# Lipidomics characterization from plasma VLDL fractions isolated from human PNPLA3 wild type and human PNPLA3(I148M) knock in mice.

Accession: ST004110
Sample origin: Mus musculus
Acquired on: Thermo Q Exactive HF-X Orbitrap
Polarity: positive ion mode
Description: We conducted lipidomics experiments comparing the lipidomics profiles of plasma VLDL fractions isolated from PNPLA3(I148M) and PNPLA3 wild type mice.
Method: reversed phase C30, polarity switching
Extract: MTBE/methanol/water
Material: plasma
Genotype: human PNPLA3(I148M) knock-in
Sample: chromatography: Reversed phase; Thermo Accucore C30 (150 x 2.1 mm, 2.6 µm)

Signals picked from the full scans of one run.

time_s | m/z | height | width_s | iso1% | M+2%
108 | 388.2116 | 9.1e5 | 10 | 27 | -
108 | 431.2176 | 4.4e5 | 10 | 23 | -
108 | 417.4049 | 2.1e5 | 11 | 30 | -
110 | 310.1797 | 3.1e5 | 10 | - | -
110 | 470.3688 | 2.1e5 | 10 | 23 | -
111 | 232.1120 | 7.0e5 | 8 | 18 | -
111 | 426.3428 | 2.1e5 | 10 | - | -
111 | 382.3163 | 2.0e5 | 11 | - | -
112 | 291.2316 | 6.3e5 | 10 | 19 | -
112 | 309.2421 | 2.6e5 | 11 | - | -
112 | 326.2687 | 2.2e5 | 12 | 23 | -
113 | 312.2296 | 2.5e5 | 8 | - | -
113 | 313.1431 | 1.7e5 | 10 | - | -
113 | 354.3001 | 1.7e5 | 11 | - | -
114 | 355.2352 | 1.7e5 | 8 | - | -
116 | 455.4206 | 7.7e5 | 12 | 30 | -
116 | 542.3244 | 3.0e5 | 11 | 30 | -
119 | 399.2505 | 7.5e5 | 10 | 20 | -
119 | 288.2531 | 4.3e5 | 34 | - | -
119 | 378.3209 | 3.8e5 | 10 | 26 | -
119 | 383.2039 | 1.8e5 | 9 | - | -
119 | 316.3208 | 1.6e5 | 23 | - | -
120 | 342.1674 | 3.9e5 | 9 | - | -
120 | 443.4206 | 1.6e5 | 14 | - | -
120 | 205.0860 | 2.7e5 | 10 | - | -
121 | 324.2167 | 6.7e5 | 9 | 22 | -
121 | 209.0809 | 3.3e5 | 9 | - | -
121 | 265.1433 | 3.0e5 | 9 | - | -
121 | 317.1146 | 1.6e5 | 9 | - | -
122 | 518.3244 | 6.0e5 | 13 | 31 | -
123 | 475.4471 | 5.0e5 | 8 | 36 | -
124 | 576.4107 | 2.1e5 | 10 | - | -
124 | 620.4370 | 1.5e5 | 12 | 38 | -
125 | 273.1847 | 2.0e5 | 11 | - | -
125 | 246.2217 | 1.9e5 | 6 | - | -
126 | 532.3845 | 2.1e5 | 12 | 35 | -
127 | 468.3086 | 5.2e5 | 11 | 27 | -
127 | 488.3584 | 1.7e5 | 12 | - | -
128 | 242.2841 | 1.7e5 | 13 | - | -
128 | 528.4107 | 1.6e5 | 12 | - | -
129 | 444.3317 | 1.7e5 | 11 | - | -
130 | 484.3845 | 2.3e5 | 12 | - | -
131 | 440.3581 | 2.8e5 | 12 | 24 | -
132 | 396.3320 | 2.4e5 | 11 | - | -
133 | 501.4625 | 4.3e5 | 13 | 33 | -
134 | 258.2791 | 2.2e5 | 14 | - | -
137 | 332.3309 | 2.9e5 | 12 | 25 | -
137 | 269.2086 | 2.7e5 | 11 | - | -
139 | 425.2143 | 6.8e5 | 11 | 25 | -
139 | 403.2325 | 6.8e5 | 11 | 24 | -
139 | 590.3215 | 2.2e5 | 11 | - | -
139 | 596.3352 | 1.9e5 | 12 | 41 | -
139 | 343.3681 | 1.8e5 | 12 | - | -
143 | 424.3424 | 3.0e5 | 9 | 24 | -
144 | 353.9359 | 8.6e5 | 222 | - | -
144 | 355.9341 | 4.0e5 | 107 | - | -
145 | 214.2165 | 7.0e5 | 137 | - | -
145 | 369.3838 | 1.8e5 | 15 | - | -
145 | 554.2879 | 1.7e5 | 8 | 39 | -
147 | 566.3221 | 3.7e5 | 12 | 47 | -
148 | 572.3347 | 2.6e5 | 10 | - | -
149 | 329.2105 | 2.4e5 | 9 | - | -
150 | 445.4363 | 4.6e5 | 12 | 25 | -
152 | 542.3219 | 8.8e5 | 11 | 32 | -
154 | 546.3999 | 1.7e5 | 12 | - | -
156 | 283.2630 | 1.6e5 | 18 | - | -
158 | 478.2930 | 7.7e5 | 11 | 25 | -
159 | 502.3740 | 2.9e5 | 13 | 41 | -
159 | 283.2244 | 1.6e5 | 30 | - | -
160 | 458.3476 | 6.2e5 | 11 | 27 | -
161 | 369.2611 | 1.9e5 | 9 | - | -
161 | 310.2738 | 1.6e5 | 10 | - | -
162 | 293.2473 | 6.7e5 | 11 | 23 | -
162 | 414.3213 | 6.6e5 | 12 | 27 | -
162 | 370.2950 | 2.8e5 | 10 | 23 | -
162 | 275.2369 | 2.5e5 | 11 | 24 | -
162 | 375.2506 | 1.8e5 | 11 | 30 | -
163 | 315.2293 | 4.2e5 | 10 | 23 | -
163 | 266.2841 | 1.9e5 | 13 | - | -
166 | 508.3401 | 7.7e5 | 12 | 26 | -
167 | 228.2322 | 3.9e5 | 10 | 14 | -
171 | 284.3310 | 3.2e5 | 9 | 20 | -
176 | 400.3420 | 5.1e5 | 12 | 26 | -
178 | 503.4782 | 3.3e5 | 10 | 37 | -
179 | 286.3101 | 4.2e5 | 8 | 21 | -
181 | 356.3520 | 9.4e5 | 10 | 26 | -
184 | 557.4455 | 2.7e5 | 27 | - | -
184 | 306.3000 | 1.8e5 | 11 | - | -
184 | 241.1658 | 1.6e5 | 30 | - | -
186 | 496.2504 | 1.9e5 | 5 | - | -
187 | 531.4056 | 2.3e5 | 7 | - | -
188 | 556.4423 | 7.8e5 | 127 | - | -
188 | 415.4253 | 6.4e5 | 13 | 40 | -
188 | 600.4685 | 5.6e5 | 267 | - | -
188 | 266.1472 | 2.3e5 | 11 | - | -
188 | 228.2321 | 1.9e5 | 10 | - | -
189 | 224.8519 | 3.3e5 | 14 | - | -
190 | 496.3952 | 7.3e5 | 10 | - | -
190 | 496.1325 | 5.9e5 | 8 | - | -
190 | 496.2592 | 4.7e5 | 5 | - | -
190 | 251.1114 | 2.1e5 | 12 | - | -
190 | 288.1596 | 2.0e5 | 9 | - | -
191 | 515.3130 | 6.3e5 | 7 | 45 | -
191 | 427.3610 | 3.5e5 | 10 | - | -
191 | 495.9364 | 2.4e5 | 10 | - | -
191 | 294.1545 | 1.7e5 | 19 | - | -
191 | 478.3294 | 6.3e5 | 8 | - | -
191 | 496.5438 | 6.0e5 | 12 | 27 | -
191 | 534.2953 | 5.7e5 | 7 | - | -
191 | 580.2922 | 3.8e5 | 10 | - | -
191 | 586.3085 | 2.9e5 | 9 | - | -
191 | 318.1891 | 2.5e5 | 10 | - | -
191 | 242.2841 | 2.5e5 | 10 | - | -
191 | 1013.6528 | 2.3e5 | 5 | - | -
191 | 654.2962 | 2.0e5 | 9 | - | -
191 | 495.9251 | 1.9e5 | 8 | - | -
191 | 301.4891 | 1.7e5 | 8 | - | -
192 | 312.3258 | 3.9e5 | 9 | - | -
192 | 540.3777 | 2.6e5 | 7 | - | -
192 | 485.4677 | 2.4e5 | 10 | - | -
193 | 512.4161 | 8.9e5 | 23 | 31 | -
193 | 496.2490 | 4.2e5 | 7 | 59 | -
194 | 311.2554 | 3.4e5 | 33 | - | -
195 | 343.0448 | 1.6e5 | 112 | - | -
195 | 281.1219 | 1.5e5 | 8 | - | -
197 | 572.3708 | 2.0e5 | 9 | 41 | -
198 | 468.3898 | 9.8e5 | 16 | 30 | -
199 | 424.3633 | 8.8e5 | 13 | 24 | -
199 | 363.3102 | 2.1e5 | 14 | - | -
199 | 306.3001 | 1.6e5 | 16 | - | -
199 | 275.2772 | 2.1e5 | 10 | - | -
201 | 380.3371 | 6.1e5 | 16 | - | -
201 | 285.2980 | 3.1e5 | 146 | - | -
201 | 469.3134 | 2.9e5 | 11 | 38 | -
203 | 522.3092 | 3.4e5 | 13 | - | -
203 | 522.3188 | 2.2e5 | 12 | - | -
203 | 242.2477 | 2.0e5 | 9 | - | -
204 | 676.5000 | 1.8e5 | 8 | - | -
205 | 268.2997 | 5.8e5 | 9 | 16 | -
205 | 336.3107 | 3.3e5 | 98 | 31 | -
205 | 448.3375 | 1.6e5 | 29 | - | -
207 | 632.4730 | 3.7e5 | 7 | 31 | -
207 | 319.2841 | 2.1e5 | 14 | - | -
208 | 594.3772 | 1.7e5 | 23 | - | -
210 | 588.4475 | 7.0e5 | 9 | 34 | -
210 | 297.2400 | 3.0e5 | 9 | - | -
211 | 486.3461 | 2.4e5 | 9 | - | -
213 | 420.3320 | 8.1e5 | 12 | 22 | -
213 | 415.4258 | 6.7e5 | 12 | 27 | -
213 | 480.3089 | 6.7e5 | 10 | 24 | -
214 | 425.2873 | 7.6e5 | 11 | 25 | -
218 | 439.3417 | 2.6e5 | 8 | 34 | -
220 | 637.3058 | 3.2e5 | 12 | 36 | -
221 | 654.3325 | 7.5e5 | 13 | 44 | 11
223 | 417.2975 | 4.3e5 | 9 | 28 | -
225 | 480.3452 | 6.2e5 | 12 | 25 | -
230 | 636.4241 | 2.8e5 | 18 | - | -
247 | 536.3715 | 3.9e5 | 14 | 31 | -
249 | 358.3679 | 9.2e5 | 8 | 27 | -
252 | 300.2897 | 2.4e5 | 10 | 23 | -
253 | 407.2557 | 1.6e5 | 10 | - | -
254 | 554.1764 | 2.3e5 | 21 | - | -
256 | 312.3624 | 6.8e5 | 11 | 19 | -
264 | 760.5784 | 2.2e5 | 207 | - | -
264 | 368.4251 | 1.8e5 | 43 | - | -
268 | 371.1013 | 1.7e5 | 29 | - | -
269 | 314.3416 | 3.1e5 | 9 | 21 | -
270 | 428.3733 | 3.1e5 | 10 | 28 | -
270 | 546.3533 | 2.8e5 | 11 | 32 | -
276 | 716.5520 | 3.3e5 | 207 | - | -
280 | 550.3873 | 2.4e5 | 12 | 40 | -
283 | 650.4393 | 6.8e5 | 20 | 41 | 9
283 | 628.4999 | 5.6e5 | 204 | 41 | -
284 | 482.3247 | 1.8e5 | 10 | - | -
288 | 270.3154 | 2.0e5 | 7 | - | -
290 | 584.4736 | 8.1e5 | 197 | - | -
291 | 540.4474 | 8.7e5 | 195 | 31 | -
292 | 354.3001 | 9.6e5 | 10 | 26 | -
292 | 585.4771 | 2.7e5 | 200 | - | -
294 | 228.0074 | 1.5e5 | 3 | - | -
296 | 506.3601 | 3.0e5 | 9 | - | -
296 | 543.3456 | 1.9e5 | 6 | 54 | -
297 | 1047.7352 | 2.9e5 | 7 | 65 | -
297 | 562.3271 | 2.5e5 | 9 | - | -
297 | 608.3243 | 2.3e5 | 10 | 46 | -
297 | 524.5823 | 2.1e5 | 6 | - | -
297 | 614.3399 | 1.7e5 | 15 | - | -
298 | 496.4210 | 9.0e5 | 193 | 30 | -
298 | 524.4313 | 4.6e5 | 11 | - | -
298 | 524.1529 | 2.9e5 | 11 | - | -
298 | 524.4444 | 2.2e5 | 12 | - | -
299 | 524.2848 | 2.1e5 | 8 | - | -
299 | 274.2013 | 1.9e5 | 532 | - | -
302 | 452.3946 | 7.3e5 | 54 | 28 | -
302 | 325.2712 | 4.6e5 | 9 | 25 | -
304 | 376.3187 | 2.6e5 | 14 | - | -
304 | 397.2356 | 2.3e5 | 8 | - | -
304 | 392.3134 | 1.6e5 | 20 | - | -
304 | 225.0654 | 3.7e5 | 8 | - | -
305 | 223.0699 | 8.1e5 | 9 | - | -
